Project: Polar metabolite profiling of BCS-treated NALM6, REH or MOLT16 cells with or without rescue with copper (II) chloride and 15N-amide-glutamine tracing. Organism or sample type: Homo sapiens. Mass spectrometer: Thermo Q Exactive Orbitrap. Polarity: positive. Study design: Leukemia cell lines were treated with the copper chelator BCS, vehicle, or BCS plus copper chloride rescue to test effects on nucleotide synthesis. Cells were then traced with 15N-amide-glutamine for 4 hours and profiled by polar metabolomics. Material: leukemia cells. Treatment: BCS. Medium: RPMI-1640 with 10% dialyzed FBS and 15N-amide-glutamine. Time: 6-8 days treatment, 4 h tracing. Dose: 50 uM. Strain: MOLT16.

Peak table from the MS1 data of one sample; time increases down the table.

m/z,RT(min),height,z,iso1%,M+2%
393.081,9.33,2.9e5,-,-,-
567.053,9.33,2.9e5,-,-,-
360.149,9.33,2.8e5,-,-,-
170.058,9.33,2.8e5,-,-,-
113.023,9.33,2.6e5,-,-,-
215.066,9.33,2.5e5,-,-,-
236.076,9.33,2.5e5,-,-,-
157.061,9.33,2.5e5,-,-,-
204.044,9.33,2.5e5,-,-,-
435.019,9.33,2.3e5,-,-,-
111.008,9.33,2.3e5,-,-,-
376.066,9.33,2.2e5,-,-,-
284.028,9.33,2.1e5,-,-,-
130.089,9.33,2.0e5,-,-,-
399.032,9.33,1.9e5,-,-,-
320.060,9.33,1.7e5,-,-,-
263.123,9.33,1.6e5,-,-,-
430.063,9.33,1.6e5,-,-,-
270.053,9.33,1.5e5,-,-,-
277.102,9.33,1.4e5,-,-,-
693.131,9.33,1.4e5,-,-,-
274.091,9.33,1.3e5,-,-,-
262.091,9.33,1.0e5,-,-,-
276.070,9.35,3.5e5,-,-,-
130.063,9.35,3.0e5,-,-,-
461.016,9.35,2.3e5,-,-,-
375.051,9.35,2.0e5,-,-,-
306.081,9.35,1.8e5,-,-,-
738.131,9.35,1.7e5,-,-,-
376.041,9.35,1.7e5,-,-,-
324.091,9.35,1.6e5,-,-,-
170.093,9.35,1.6e5,-,-,-
260.076,9.35,1.6e5,-,-,-
176.093,9.35,1.3e5,-,-,-
163.050,9.35,1.3e5,-,-,-
171.088,9.35,1.3e5,-,-,-
243.060,9.35,1.3e5,-,-,-
365.081,9.35,1.2e5,-,-,-
222.097,9.35,1.2e5,-,-,-
206.103,9.35,1.1e5,-,-,-
99.068,9.38,6.7e5,-,-,-
96.068,9.38,3.0e5,-,-,-
101.035,9.38,1.5e5,-,-,-
107.061,9.38,1.3e5,-,-,-
124.093,9.40,7.4e5,-,-,-
202.071,9.40,4.2e5,-,-,-
136.039,9.40,3.4e5,-,-,-
373.036,9.40,3.0e5,-,-,-
135.081,9.40,2.9e5,-,-,-
230.027,9.40,2.9e5,-,-,-
257.076,9.40,2.4e5,-,-,-
259.091,9.40,2.4e5,-,-,-
159.029,9.40,2.3e5,-,-,-
227.066,9.40,2.3e5,-,-,-
185.056,9.40,1.9e5,-,-,-
216.050,9.40,1.9e5,-,-,-
313.011,9.40,1.9e5,-,-,-
217.082,9.40,1.7e5,-,-,-
367.003,9.40,1.6e5,-,-,-
167.045,9.40,1.5e5,-,-,-
303.081,9.40,1.2e5,-,-,-
412.088,9.40,1.2e5,-,-,-
271.092,9.40,1.1e5,-,-,-
399.011,9.43,6.1e5,-,-,-
158.154,9.43,5.0e5,-,-,-
416.060,9.43,4.4e5,-,-,-
234.060,9.43,3.6e5,-,-,-
393.102,9.43,3.4e5,-,-,-
214.032,9.43,2.6e5,-,-,-
275.086,9.43,2.5e5,-,-,-
158.045,9.43,1.8e5,-,-,-
347.070,9.43,1.8e5,-,-,-
329.046,9.43,1.7e5,-,-,-
264.071,9.43,1.7e5,-,-,-
238.092,9.43,1.6e5,-,-,-
187.024,9.43,1.1e5,-,-,-
124.071,9.45,1.4e5,-,-,-
138.086,9.45,1.2e5,-,-,-
345.041,9.48,1.3e5,-,-,-
166.071,9.50,7.3e5,-,-,-
178.071,9.50,6.3e5,-,-,-
250.092,9.50,5.6e5,-,-,-
90.055,9.50,5.5e5,-,-,-
86.060,9.50,3.3e5,-,-,-
148.085,9.50,3.1e5,-,-,-
190.071,9.50,2.8e5,-,-,-
148.051,9.50,2.8e5,-,-,-
231.061,9.50,2.7e5,-,-,-
196.082,9.50,2.7e5,-,-,-
87.044,9.50,2.6e5,-,-,-
164.056,9.50,2.3e5,-,-,-
213.048,9.50,1.8e5,-,-,-
301.052,9.50,1.8e5,-,-,-
101.060,9.50,1.5e5,-,-,-
391.097,9.50,1.4e5,-,-,-
145.061,9.50,1.4e5,-,-,-
132.102,9.50,1.4e5,-,-,-
154.061,9.50,1.1e5,-,-,-
408.092,9.50,1.1e5,-,-,-
100.076,9.50,1.0e5,-,-,-
316.063,9.50,8.2e4,-,-,-
181.145,9.50,6.9e4,-,-,-
85.041,9.52,1.2e5,-,-,-
144.066,9.55,6.9e5,-,-,-
93.022,9.55,6.2e4,-,-,-
252.107,9.57,3.6e5,-,-,-
130.056,9.57,2.6e5,-,-,-
507.114,9.57,2.5e5,-,-,-
172.061,9.57,1.6e5,-,-,-
100.051,9.57,1.1e5,-,-,-
168.077,9.57,1.1e5,-,-,-
91.050,9.57,1.0e5,-,-,-
149.058,9.60,8.1e5,-,-,-
130.055,9.60,7.5e5,-,-,-
131.034,9.60,6.3e5,-,-,-
130.055,9.60,6.3e5,-,-,-
338.118,9.60,3.9e5,-,-,-
295.112,9.60,3.4e5,-,-,-
170.042,9.60,2.7e5,-,-,-
192.025,9.60,2.7e5,-,-,-
135.081,9.60,2.4e5,-,-,-
368.090,9.60,2.4e5,-,-,-
332.077,9.60,2.1e5,-,-,-
130.011,9.60,1.6e5,-,-,-
346.060,9.60,1.6e5,-,-,-
384.113,9.60,1.4e5,-,-,-
132.057,9.60,1.3e5,-,-,-
128.071,9.60,1.3e5,-,-,-
541.134,9.60,1.2e5,-,-,-
129.066,9.62,1.8e5,-,-,-
107.053,9.62,1.2e5,-,-,-
221.003,9.62,1.1e5,-,-,-
106.086,9.62,1.0e5,-,-,-
172.072,9.62,7.6e4,-,-,-
72.068,9.65,4.9e5,-,-,-
174.076,9.65,3.2e5,-,-,-
97.040,9.65,1.3e5,-,-,-
80.050,9.65,1.1e5,-,-,-
94.053,9.65,8.5e4,-,-,-
238.045,9.67,5.2e5,-,-,-
317.081,9.67,2.7e5,-,-,-
222.029,9.67,2.7e5,-,-,-
538.135,9.67,2.4e5,-,-,-
364.103,9.67,2.2e5,-,-,-
421.109,9.67,1.8e5,-,-,-
446.067,9.67,1.3e5,-,-,-
127.039,9.67,1.2e5,-,-,-
130.090,9.67,1.2e5,-,-,-
279.091,9.67,1.0e5,-,-,-
189.114,9.67,5.9e4,-,-,-
110.057,9.70,7.7e5,-,-,-
130.045,9.70,5.8e5,-,-,-
185.071,9.70,3.5e5,-,-,-
537.043,9.70,2.7e5,-,-,-
198.052,9.70,2.6e5,-,-,-
298.038,9.70,2.0e5,-,-,-
516.153,9.70,1.7e5,-,-,-
410.072,9.70,1.6e5,-,-,-
208.119,9.70,1.4e5,-,-,-
120.045,9.70,1.2e5,-,-,-
188.092,9.70,1.1e5,-,-,-
185.103,9.70,1.1e5,-,-,-
335.090,9.70,1.0e5,-,-,-
194.104,9.70,1.0e5,-,-,-
313.142,9.70,8.3e4,-,-,-
170.118,9.70,6.8e4,-,-,-
98.075,9.72,4.6e5,-,-,-
124.094,9.72,3.4e5,-,-,-
124.125,9.72,2.7e5,-,-,-
126.087,9.72,2.1e5,-,-,-
177.114,9.72,1.4e5,-,-,-
152.017,9.72,1.2e5,-,-,-
171.088,9.72,1.2e5,-,-,-
197.123,9.72,1.0e5,-,-,-
242.175,9.72,9.6e4,-,-,-
112.063,9.72,8.1e4,-,-,-
286.064,9.72,6.5e4,-,-,-
98.048,9.74,6.3e5,-,-,-
124.051,9.74,3.8e5,-,-,-
125.093,9.74,2.9e5,-,-,-
124.078,9.74,2.7e5,-,-,-
124.103,9.74,2.0e5,-,-,-
128.107,9.74,8.3e4,-,-,-
395.993,9.74,7.1e4,-,-,-
220.082,9.77,5.9e5,-,-,-
253.104,9.77,2.8e5,-,-,-
135.081,9.77,2.6e5,-,-,-
146.165,9.77,1.5e5,-,-,-
138.091,9.77,1.4e5,-,-,-
371.040,9.77,1.3e5,-,-,-
340.026,9.77,1.3e5,-,-,-
457.303,9.77,1.2e5,-,-,-
251.185,9.77,1.1e5,-,-,-
237.108,9.77,1.1e5,-,-,-
337.093,9.77,1.0e5,-,-,-
146.981,9.77,7.6e4,-,-,-
204.087,9.77,7.4e4,-,-,-
118.079,9.79,6.4e5,-,-,-
96.044,9.79,3.5e5,-,-,-
239.148,9.79,3.1e5,-,-,-
